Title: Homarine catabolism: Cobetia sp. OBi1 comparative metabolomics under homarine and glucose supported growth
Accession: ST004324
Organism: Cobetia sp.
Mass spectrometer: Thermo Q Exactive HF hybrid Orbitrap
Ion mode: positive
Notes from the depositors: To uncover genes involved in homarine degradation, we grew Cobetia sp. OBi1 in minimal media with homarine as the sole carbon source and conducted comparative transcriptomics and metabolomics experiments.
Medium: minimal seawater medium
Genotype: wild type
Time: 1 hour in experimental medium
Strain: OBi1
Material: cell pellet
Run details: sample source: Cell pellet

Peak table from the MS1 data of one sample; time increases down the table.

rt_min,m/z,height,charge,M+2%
5.63,120.067,7.6e4,-,-
5.63,164.062,5.8e4,-,-
5.63,302.305,2.2e4,-,-
5.65,113.079,3.5e4,-,-
5.65,227.033,2.9e4,-,-
5.65,268.154,2.7e4,-,-
5.65,413.155,2.5e4,-,-
5.65,303.122,2.0e4,-,-
5.65,388.212,1.4e4,-,-
5.66,282.146,5.7e4,-,-
5.66,179.030,3.0e4,-,-
5.66,193.002,1.9e4,-,-
5.68,96.077,6.7e4,-,-
5.68,78.035,5.0e4,-,-
5.68,409.176,3.6e4,-,-
5.68,185.165,3.0e4,-,-
5.68,141.507,2.8e4,-,-
5.68,195.123,2.6e4,-,-
5.68,119.066,2.4e4,-,-
5.68,311.179,2.2e4,-,-
5.68,210.197,2.1e4,-,-
5.68,214.163,1.9e4,-,-
5.68,285.200,1.9e4,-,-
5.69,141.198,4.6e4,-,-
5.69,403.026,2.0e4,-,-
5.69,71.050,1.5e4,-,-
5.71,60.058,3.6e4,-,-
5.71,164.007,2.8e4,-,-
5.71,170.118,2.0e4,-,-
5.73,109.101,1.2e4,-,-
5.74,60.045,4.9e4,-,-
5.74,97.051,4.4e4,-,-
5.74,140.107,2.3e4,-,-
5.74,312.229,1.0e4,-,-
5.76,123.080,2.1e4,-,-
5.76,370.963,1.7e4,-,-
5.77,80.050,4.9e4,-,-
5.77,133.134,2.9e4,-,-
5.77,227.028,2.4e4,-,-
5.77,174.113,2.1e4,-,-
5.77,108.069,1.5e4,-,-
5.77,430.036,1.4e4,-,-
5.80,230.140,1.8e4,-,-
5.80,511.128,1.6e4,-,-
5.80,220.133,1.6e4,-,-
5.80,258.279,1.5e4,-,-
5.82,93.041,3.3e4,-,-
5.82,98.985,1.9e4,-,-
5.82,340.268,1.6e4,-,-
5.82,101.079,1.5e4,-,-
5.82,681.483,1.1e4,-,-
5.82,279.019,8.8e3,-,-
5.83,288.253,1.4e4,-,-
5.83,783.090,1.1e4,-,-
5.85,428.276,1.5e4,-,-
5.85,354.939,1.4e4,-,-
5.85,213.094,1.0e4,-,-
5.87,186.196,1.4e4,-,-
5.88,80.050,6.7e4,-,-
5.88,123.055,3.5e4,-,-
5.88,106.065,2.3e4,-,-
5.88,155.118,1.7e4,-,-
5.88,132.055,1.6e4,-,-
5.88,193.134,1.5e4,-,-
5.88,148.112,1.5e4,-,-
5.88,140.011,1.1e4,-,-
5.88,360.180,1.1e4,-,-
5.90,96.056,5.8e4,-,-
5.90,120.056,3.5e4,-,-
5.90,343.295,3.5e4,-,-
5.90,449.010,2.5e4,-,-
5.90,109.076,2.1e4,-,-
5.90,144.138,2.0e4,-,-
5.90,250.941,2.0e4,-,-
5.90,85.051,1.9e4,-,-
5.90,128.082,1.7e4,-,-
5.90,286.212,1.4e4,-,-
5.90,113.046,1.2e4,-,-
5.90,493.327,1.1e4,-,-
5.90,68.050,1.1e4,-,-
5.90,126.077,1.0e4,-,-
5.90,432.035,9.8e3,-,-
5.90,101.116,9.0e3,-,-
5.90,139.098,9.0e3,-,-
5.91,478.147,3.7e4,-,-
5.91,267.059,3.3e4,-,-
5.91,113.035,3.2e4,-,-
5.91,187.108,2.8e4,-,-
5.91,285.200,2.5e4,-,-
5.91,140.951,1.5e4,-,-
5.91,438.379,1.4e4,-,-
5.91,148.060,1.4e4,-,-
5.91,220.170,1.3e4,-,-
5.91,128.107,1.2e4,-,-
5.91,70.041,1.1e4,-,-
5.91,233.112,1.1e4,-,-
5.91,469.938,1.0e4,-,-
5.91,239.149,9.6e3,-,-
5.91,113.060,8.9e3,-,-
5.93,158.118,2.5e4,-,-
